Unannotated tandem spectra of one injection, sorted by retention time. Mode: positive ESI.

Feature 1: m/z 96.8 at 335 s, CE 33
|Mass|Abund|
|:---|:---|
|95.9|100|
|96.9|19|

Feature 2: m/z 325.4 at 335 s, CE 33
|Mass|Abund|
|:---|:---|
|100.0|39|
|239.4|18|
|278.4|16|
|279.1|16|
|292.9|39|
|306.6|100|
|307.4|89|
|308.2|18|
|309.4|14|
|310.4|14|

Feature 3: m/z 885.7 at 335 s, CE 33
|Mass|Abund|
|:---|:---|
|283.1|3|
|547.3|53|
|548.5|16|
|575.4|3|
|579.5|5|
|580.6|2|
|607.4|100|
|608.5|28|
|857.9|15|
|858.9|7|

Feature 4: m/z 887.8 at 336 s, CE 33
|Mass|Abund|
|:---|:---|
|547.5|42|
|548.5|16|
|549.4|4|
|591.5|12|
|607.5|100|
|608.5|31|
|609.5|24|
|610.5|5|
|857.8|14|
|858.8|7|

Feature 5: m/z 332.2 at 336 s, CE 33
|Mass|Abund|
|:---|:---|
|189.1|1|
|259.4|1|
|269.2|3|
|271.2|1|
|296.5|1|
|297.4|2|
|299.2|3|
|313.3|8|
|315.2|100|

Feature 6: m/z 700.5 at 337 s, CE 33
|Mass|Abund|
|:---|:---|
|269.0|6|
|357.3|41|
|358.1|5|
|375.0|8|
|429.4|79|
|430.4|19|
|680.8|8|
|681.5|20|
|682.7|14|
|683.5|100|

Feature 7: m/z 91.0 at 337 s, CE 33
|Mass|Abund|
|:---|:---|
|57.9|1|
|90.7|100|

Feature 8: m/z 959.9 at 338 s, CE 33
|Mass|Abund|
|:---|:---|
|405.3|2|
|519.5|8|
|520.4|2|
|681.6|100|
|682.6|28|
|797.8|5|
|798.9|3|

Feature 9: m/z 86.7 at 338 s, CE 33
|Mass|Abund|
|:---|:---|
|68.9|1|
|86.8|100|

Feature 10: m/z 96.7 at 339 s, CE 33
|Mass|Abund|
|:---|:---|
|95.9|100|
|96.8|19|

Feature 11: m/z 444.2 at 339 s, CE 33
|Mass|Abund|
|:---|:---|
|261.2|100|
|309.2|27|
|377.0|39|
|413.6|31|
|415.5|49|
|417.5|65|
|425.9|61|
|427.2|53|
|428.3|40|
|430.1|33|

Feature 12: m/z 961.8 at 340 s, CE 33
|Mass|Abund|
|:---|:---|
|405.3|2|
|519.4|5|
|520.4|3|
|681.6|100|
|682.6|55|
|683.6|12|
|684.7|2|
|797.7|6|
|798.8|4|

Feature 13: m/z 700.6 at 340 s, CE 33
|Mass|Abund|
|:---|:---|
|269.1|2|
|357.4|20|
|358.4|3|
|375.4|3|
|429.4|40|
|430.4|6|
|667.7|3|
|669.8|2|
|681.4|9|
|683.3|100|

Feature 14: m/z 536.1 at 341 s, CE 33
|Mass|Abund|
|:---|:---|
|221.2|3|
|281.0|94|
|297.2|2|
|298.3|7|
|298.9|28|
|341.1|1|
|415.3|4|
|503.1|72|
|519.0|100|

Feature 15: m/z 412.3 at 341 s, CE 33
|Mass|Abund|
|:---|:---|
|283.1|7|
|338.9|100|
|394.9|2|

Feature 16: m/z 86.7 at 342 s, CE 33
|Mass|Abund|
|:---|:---|
|86.9|100|

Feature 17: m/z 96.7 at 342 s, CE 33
|Mass|Abund|
|:---|:---|
|95.8|100|
|97.0|19|

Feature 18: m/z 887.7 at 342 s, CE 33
|Mass|Abund|
|:---|:---|
|283.0|8|
|547.4|17|
|548.5|8|
|591.5|100|
|592.5|12|
|607.4|43|
|608.5|22|
|609.4|53|
|610.6|9|
|869.7|23|

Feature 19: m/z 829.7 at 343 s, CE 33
|Mass|Abund|
|:---|:---|
|333.3|6|
|519.5|100|
|520.5|23|
|535.5|3|
|551.5|67|
|552.5|13|
|667.8|3|
|691.6|4|
|731.7|5|
|771.6|3|

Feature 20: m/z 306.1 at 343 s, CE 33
|Mass|Abund|
|:---|:---|
|123.0|4|
|179.1|7|
|205.3|9|
|215.2|16|
|231.3|6|
|233.3|20|
|261.2|4|
|271.2|45|
|288.3|4|
|289.3|100|

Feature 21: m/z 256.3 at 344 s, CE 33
|Mass|Abund|
|:---|:---|
|87.9|100|
|102.0|88|
|116.0|42|
|130.1|24|
|144.1|21|
|158.2|18|
|172.2|17|
|186.3|19|
|200.2|17|
|214.4|12|

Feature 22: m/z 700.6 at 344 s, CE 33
|Mass|Abund|
|:---|:---|
|269.3|2|
|357.4|13|
|358.4|2|
|411.5|1|
|429.3|25|
|430.3|6|
|669.7|2|
|681.4|6|
|682.8|20|
|683.5|100|

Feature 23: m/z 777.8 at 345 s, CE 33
|Mass|Abund|
|:---|:---|
|495.3|7|
|496.9|7|
|497.5|47|
|498.5|12|
|521.4|100|
|522.5|21|
|523.5|2|

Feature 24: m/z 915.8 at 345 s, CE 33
|Mass|Abund|
|:---|:---|
|347.4|1|
|405.4|1|
|497.5|6|
|498.6|2|
|659.6|100|
|660.5|28|
|753.7|6|
|754.7|2|
|879.8|2|

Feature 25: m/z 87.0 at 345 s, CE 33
|Mass|Abund|
|:---|:---|
|85.9|7|
|86.9|100|

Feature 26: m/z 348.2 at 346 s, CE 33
|Mass|Abund|
|:---|:---|
|313.3|2|
|331.2|100|

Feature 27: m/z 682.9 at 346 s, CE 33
|Mass|Abund|
|:---|:---|
|369.3|45|
|371.5|34|
|497.7|36|
|649.6|34|
|650.8|29|
|664.7|100|
|665.5|52|
|666.2|32|
|667.5|57|
|668.6|60|

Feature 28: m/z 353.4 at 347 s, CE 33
|Mass|Abund|
|:---|:---|
|217.4|38|
|221.3|34|
|242.2|20|
|257.3|29|
|266.8|33|
|295.3|100|
|298.2|58|
|318.7|29|
|319.8|22|
|336.6|37|

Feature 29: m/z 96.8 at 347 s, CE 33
|Mass|Abund|
|:---|:---|
|55.0|1|
|67.9|1|
|96.8|100|

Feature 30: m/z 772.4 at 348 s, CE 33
|Mass|Abund|
|:---|:---|
|313.4|17|
|337.4|9|
|493.4|100|
|494.5|24|
|519.5|78|
|520.5|22|
|575.6|6|
|577.7|12|
|593.4|6|
|711.6|8|

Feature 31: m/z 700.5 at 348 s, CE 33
|Mass|Abund|
|:---|:---|
|357.3|12|
|358.4|2|
|375.3|3|
|429.3|22|
|430.4|5|
|431.3|2|
|680.8|1|
|681.4|5|
|683.0|42|
|683.6|100|

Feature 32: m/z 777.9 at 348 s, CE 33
|Mass|Abund|
|:---|:---|
|497.5|42|
|498.6|10|
|521.5|100|
|522.5|23|

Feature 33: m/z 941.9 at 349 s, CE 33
|Mass|Abund|
|:---|:---|
|405.3|3|
|497.5|7|
|523.6|4|
|659.5|100|
|660.5|26|
|685.5|58|
|686.6|16|
|779.7|10|
|780.7|3|
|905.8|2|

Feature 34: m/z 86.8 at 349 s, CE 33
|Mass|Abund|
|:---|:---|
|86.0|9|
|86.9|100|

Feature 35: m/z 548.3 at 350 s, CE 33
|Mass|Abund|
|:---|:---|
|261.2|3|
|289.1|59|
|400.6|36|
|401.3|100|
|487.4|2|
|488.6|1|
|529.4|2|
|530.8|45|

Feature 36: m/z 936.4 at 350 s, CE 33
|Mass|Abund|
|:---|:---|
|519.6|6|
|655.6|20|
|656.8|15|
|657.6|89|
|658.6|26|
|681.6|100|
|682.6|31|
|683.7|17|
|773.7|12|
|774.8|6|

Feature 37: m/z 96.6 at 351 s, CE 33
|Mass|Abund|
|:---|:---|
|95.9|100|
|97.0|18|

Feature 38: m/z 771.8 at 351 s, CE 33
|Mass|Abund|
|:---|:---|
|491.5|7|
|493.4|100|
|494.4|23|
|519.5|45|
|520.4|10|
|521.5|3|

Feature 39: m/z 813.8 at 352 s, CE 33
|Mass|Abund|
|:---|:---|
|519.5|100|
|520.5|25|
|535.5|62|
|536.5|15|
|651.8|1|
|743.6|2|
|795.9|1|

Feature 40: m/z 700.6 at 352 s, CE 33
|Mass|Abund|
|:---|:---|
|357.2|23|
|358.3|3|
|375.3|2|
|429.4|42|
|430.4|7|
|443.2|4|
|653.4|3|
|681.5|18|
|682.7|25|
|683.5|100|

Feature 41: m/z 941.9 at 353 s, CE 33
|Mass|Abund|
|:---|:---|
|347.1|2|
|405.2|3|
|497.5|8|
|523.5|5|
|659.6|100|
|660.6|27|
|685.6|80|
|686.6|24|
|779.9|12|
|780.8|4|

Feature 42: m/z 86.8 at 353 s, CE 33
|Mass|Abund|
|:---|:---|
|85.9|6|
|86.9|100|

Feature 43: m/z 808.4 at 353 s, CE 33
|Mass|Abund|
|:---|:---|
|523.6|13|
|524.5|11|
|535.5|17|
|549.8|11|
|625.7|32|
|628.5|13|
|721.8|17|
|747.6|17|
|749.0|16|
|749.8|100|

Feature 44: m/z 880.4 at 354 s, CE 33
|Mass|Abund|
|:---|:---|
|287.1|100|
|579.7|36|
|597.5|23|
|599.6|15|
|601.8|16|
|602.6|16|
|607.7|23|
|811.8|14|
|846.8|20|
|847.7|15|

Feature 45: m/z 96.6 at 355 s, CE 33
|Mass|Abund|
|:---|:---|
|95.9|100|
|96.9|22|

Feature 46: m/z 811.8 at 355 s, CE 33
|Mass|Abund|
|:---|:---|
|315.2|6|
|519.4|100|
|520.4|23|
|533.5|80|
|534.6|21|
|537.7|4|
|649.7|2|
|714.7|2|
|725.6|3|
|750.6|2|

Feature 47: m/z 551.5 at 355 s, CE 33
|Mass|Abund|
|:---|:---|
|175.1|16|
|209.1|16|
|265.2|16|
|333.4|16|
|345.4|28|
|411.3|28|
|429.6|32|
|451.5|16|
|495.6|25|
|533.6|100|

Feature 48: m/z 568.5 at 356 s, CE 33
|Mass|Abund|
|:---|:---|
|197.3|12|
|209.2|11|
|211.1|10|
|263.4|7|
|338.3|97|
|429.5|17|
|430.5|16|
|476.4|100|
|549.5|31|
|550.7|18|

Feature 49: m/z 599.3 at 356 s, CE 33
|Mass|Abund|
|:---|:---|
|223.3|18|
|277.2|19|
|361.2|16|
|411.4|31|
|427.5|21|
|429.6|31|
|509.6|20|
|549.6|100|
|567.7|95|
|581.7|44|

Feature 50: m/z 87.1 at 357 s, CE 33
|Mass|Abund|
|:---|:---|
|86.1|9|
|86.9|100|

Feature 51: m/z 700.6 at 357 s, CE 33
|Mass|Abund|
|:---|:---|
|269.2|1|
|357.4|5|
|429.3|15|
|430.3|2|
|537.7|1|
|665.4|2|
|681.5|3|
|683.4|100|

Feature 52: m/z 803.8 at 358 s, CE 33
|Mass|Abund|
|:---|:---|
|519.5|100|
|520.5|22|
|521.5|28|
|522.5|7|
|523.5|24|
|524.6|7|
|525.5|37|
|526.6|8|
|621.7|1|
|641.6|1|

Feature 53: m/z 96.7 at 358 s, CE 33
|Mass|Abund|
|:---|:---|
|95.9|100|
|96.9|15|

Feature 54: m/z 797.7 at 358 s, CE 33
|Mass|Abund|
|:---|:---|
|519.4|100|
|520.4|25|

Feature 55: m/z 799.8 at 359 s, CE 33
|Mass|Abund|
|:---|:---|
|519.4|60|
|520.4|100|
|521.4|18|
|522.5|2|

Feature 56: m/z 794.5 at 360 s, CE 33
|Mass|Abund|
|:---|:---|
|333.3|2|
|335.4|8|
|336.3|3|
|337.4|3|
|595.7|9|
|596.7|12|
|613.7|74|
|614.6|100|
|757.5|3|
|758.5|6|

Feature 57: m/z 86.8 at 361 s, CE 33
|Mass|Abund|
|:---|:---|
|86.1|9|
|87.0|100|

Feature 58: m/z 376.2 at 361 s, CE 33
|Mass|Abund|
|:---|:---|
|341.5|2|
|359.2|100|

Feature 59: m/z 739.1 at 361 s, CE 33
|Mass|Abund|
|:---|:---|
|482.6|60|
|483.5|100|
|484.5|18|
|493.5|11|
|511.6|14|
|557.7|38|
|574.9|10|
|575.7|34|
|719.8|47|
|720.8|13|

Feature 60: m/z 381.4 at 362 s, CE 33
|Mass|Abund|
|:---|:---|
|151.3|82|
|227.2|42|
|243.8|83|
|250.3|79|
|253.4|77|
|297.1|69|
|319.1|78|
|325.6|51|
|362.3|67|
|363.6|100|

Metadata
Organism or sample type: Nicotiana tabacum
Method: LC-MS positive ion mode, Thermo LTQ
Strain: White Burley
Material: leaf
Dataset: M-CMV infected Nicotiana tabacum
Repository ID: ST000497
